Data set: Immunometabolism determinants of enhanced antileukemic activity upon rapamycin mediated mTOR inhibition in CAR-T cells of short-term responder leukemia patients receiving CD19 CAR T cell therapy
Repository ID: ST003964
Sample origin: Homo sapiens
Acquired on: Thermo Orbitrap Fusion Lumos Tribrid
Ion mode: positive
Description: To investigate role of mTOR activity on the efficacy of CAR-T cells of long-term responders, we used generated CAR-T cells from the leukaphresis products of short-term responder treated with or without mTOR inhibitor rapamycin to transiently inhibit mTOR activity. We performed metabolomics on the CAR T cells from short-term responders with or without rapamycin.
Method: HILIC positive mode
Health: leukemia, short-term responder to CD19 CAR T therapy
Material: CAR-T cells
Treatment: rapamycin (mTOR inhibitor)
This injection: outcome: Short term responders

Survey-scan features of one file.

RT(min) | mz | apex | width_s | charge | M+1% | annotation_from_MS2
1.20 | 792.590 | 2.1e6 | 2 | 1 | 53 |
1.20 | 792.552 | 2.0e6 | 3 | 1 | 47 |
1.20 | 748.582 | 1.9e6 | 4 | - | - |
1.20 | 744.590 | 1.7e6 | 3 | 1 | 43 |
1.20 | 577.519 | 1.7e6 | 3 | - | - |
1.20 | 712.528 | 1.6e6 | 3 | - | - |
1.20 | 199.001 | 1.5e6 | 5 | - | - |
1.20 | 84.509 | 1.4e6 | 3 | - | - |
1.21 | 778.573 | 2.4e6 | 3 | 1 | 60 |
1.21 | 706.538 | 2.3e6 | 3 | 1 | 50 |
1.21 | 720.553 | 2.1e6 | 4 | 1 | 54 |
1.21 | 664.527 | 1.8e6 | 3 | 1 | 44 |
1.21 | 74.096 | 1.7e6 | 9 | - | - |
1.21 | 744.553 | 1.7e6 | 3 | 1 | 40 |
1.22 | 368.425 | 1.6e6 | 5 | 1 | 29 |
1.23 | 384.384 | 3.2e6 | 5 | 1 | 30 |
1.23 | 332.331 | 2.7e6 | 4 | 1 | 21 | C23H42N+
1.23 | 747.572 | 2.0e6 | 5 | - | - |
1.23 | 114.091 | 1.6e6 | 2 | - | - |
1.24 | 130.159 | 2.9e6 | 5 | - | - |
1.25 | 75.044 | 1.0e7 | 5 | - | - |
1.25 | 83.060 | 2.3e6 | 9 | - | - |
1.26 | 400.378 | 2.3e6 | 4 | 1 | 28 | C24H50NO3+
1.26 | 372.347 | 1.6e6 | 5 | 1 | 25 |
1.27 | 813.684 | 3.7e6 | 6 | 1 | 48 | SM 42:2;O2, C47H93N2O6P [M+H]+
1.27 | 705.586 | 2.7e6 | 6 | 1 | 35 |
1.27 | 256.300 | 2.3e6 | 5 | 1 | 17 |
1.27 | 139.123 | 1.5e6 | 6 | - | - | C8H15N2+
1.28 | 202.217 | 4.9e6 | 5 | 1 | 12 |
1.29 | 130.159 | 3.6e6 | 7 | 1 | 12 |
1.30 | 703.574 | 1.6e7 | 5 | 1 | 43 |
1.31 | 114.091 | 6.0e6 | 16 | 1 | 6 | C6H12NO+
1.31 | 125.107 | 5.4e6 | 11 | 1 | 8 | C7H13N2+
1.31 | 181.026 | 2.1e6 | 14 | 1 | 7 |
1.32 | 102.128 | 3.4e7 | 6 | 1 | 7 | C6H16N+
1.32 | 186.222 | 4.7e6 | 6 | 1 | 14 | C12H28N+
1.32 | 74.096 | 3.6e6 | 18 | - | - |
1.32 | 124.087 | 2.9e6 | 12 | - | - | C6H10N3+
1.33 | 136.062 | 4.0e6 | 5 | 1 | 6 | C5H6N5+
1.37 | 122.096 | 2.7e6 | 5 | - | - | C8H12N+
1.37 | 83.060 | 2.4e6 | 47 | - | - |
1.45 | 415.342 | 1.6e6 | 8 | 1 | 27 |
1.51 | 122.096 | 8.0e6 | 6 | 1 | 8 | C8H12N+
1.55 | 144.982 | 6.4e7 | 17 | 1 | 4 |
1.55 | 121.966 | 2.1e6 | 16 | - | - |
1.55 | 103.955 | 1.8e6 | 9 | - | - |
1.56 | 124.087 | 3.1e6 | 9 | 1 | 7 | C6H10N3+
1.61 | 252.020 | 1.1e7 | 225 | - | - |
1.61 | 288.254 | 4.3e6 | 21 | 1 | 16 | Lauryl diethanolamide, C16H33NO3 [M+H]+
1.63 | 122.096 | 1.9e7 | 3 | 1 | 8 | C8H12N+
1.63 | 166.097 | 2.1e6 | 5 | 1 | 8 | C8H12N3O+
1.64 | 338.342 | 3.9e6 | 238 | 1 | 23 | FA 22:1 amide, C22H43NO [M+H]+
1.65 | 114.091 | 2.1e7 | 3 | - | - | C6H12NO+
1.67 | 144.982 | 2.9e7 | 5 | - | - |
1.67 | 146.980 | 1.3e7 | 5 | - | - |
1.67 | 123.055 | 6.3e6 | 9 | - | - | Nicotinamide, C6H6N2O [M+H]+
1.68 | 102.128 | 2.2e7 | 16 | 1 | 7 | C6H16N+
1.68 | 74.096 | 2.4e6 | 9 | - | - |
1.74 | 124.087 | 2.2e6 | 10 | - | - | C6H10N3+
1.74 | 103.131 | 1.7e6 | 7 | - | - |
1.79 | 79.021 | 2.0e7 | 5 | 1 | 2 |
1.83 | 195.123 | 5.1e6 | 5 | 1 | 9 |
1.85 | 130.159 | 2.0e6 | 31 | - | - |
1.85 | 173.079 | 1.5e6 | 4 | - | - |
1.86 | 151.097 | 3.8e6 | 4 | 1 | 7 |
1.86 | 226.180 | 3.0e6 | 5 | 1 | 10 | C13H24NO2+
1.86 | 244.191 | 2.3e6 | 6 | 1 | 13 | C13H26NO3+
1.87 | 124.087 | 2.3e6 | 9 | - | - | C6H10N3+
1.88 | 125.107 | 6.2e6 | 3 | 1 | 7 | C7H13N2+
1.89 | 122.096 | 4.6e6 | 15 | - | - | C8H12N+
1.89 | 136.062 | 3.2e6 | 33 | - | - | Adenine, C5H5N5 [M+H]+
1.90 | 123.055 | 9.1e7 | 4 | 1 | 7 | Nicotinamide, C6H6N2O [M+H]+
1.90 | 210.993 | 3.6e6 | 223 | - | - |
1.91 | 146.980 | 1.9e7 | 12 | - | - |
1.91 | 239.149 | 2.0e6 | 5 | 1 | 10 |
1.91 | 121.966 | 1.5e6 | 6 | - | - |
1.91 | 229.004 | 2.1e6 | 226 | - | - |
1.95 | 124.087 | 2.3e6 | 5 | - | - | C6H10N3+
1.97 | 103.131 | 1.9e6 | 10 | - | - |
2.02 | 103.131 | 1.8e6 | 2 | - | - |
2.02 | 79.021 | 1.4e6 | 3 | - | - |
2.05 | 136.062 | 3.0e6 | 16 | - | - | Adenine, C5H5N5 [M+H]+
2.10 | 74.096 | 3.0e6 | 26 | - | - |
2.12 | 144.982 | 3.1e7 | 18 | - | - |
2.12 | 146.980 | 1.4e7 | 15 | - | - |
2.16 | 83.060 | 2.2e6 | 14 | - | - |
2.19 | 125.107 | 3.2e6 | 10 | - | - | C7H13N2+
2.21 | 700.571 | 1.8e6 | 5 | 1 | 43 | HexCer 34:1;O2, C40H77NO8 [M+H]+
2.25 | 74.097 | 3.1e6 | 2 | - | - |
2.27 | 146.980 | 1.4e7 | 2 | - | - |
2.30 | 125.107 | 3.1e6 | 3 | - | - | C7H13N2+
2.31 | 124.087 | 2.0e6 | 8 | - | - |
2.31 | 136.062 | 2.8e6 | 5 | - | - | Adenine, C5H5N5 [M+H]+
2.33 | 146.980 | 2.3e7 | 26 | - | - |
2.40 | 130.159 | 2.4e6 | 17 | - | - |
2.42 | 125.107 | 3.1e6 | 7 | - | - | C7H13N2+
2.43 | 83.060 | 1.9e6 | 10 | - | - |
2.47 | 124.087 | 2.1e6 | 14 | - | - |
2.49 | 125.107 | 2.9e6 | 4 | - | - | C7H13N2+
2.53 | 130.159 | 2.5e6 | 18 | - | - |
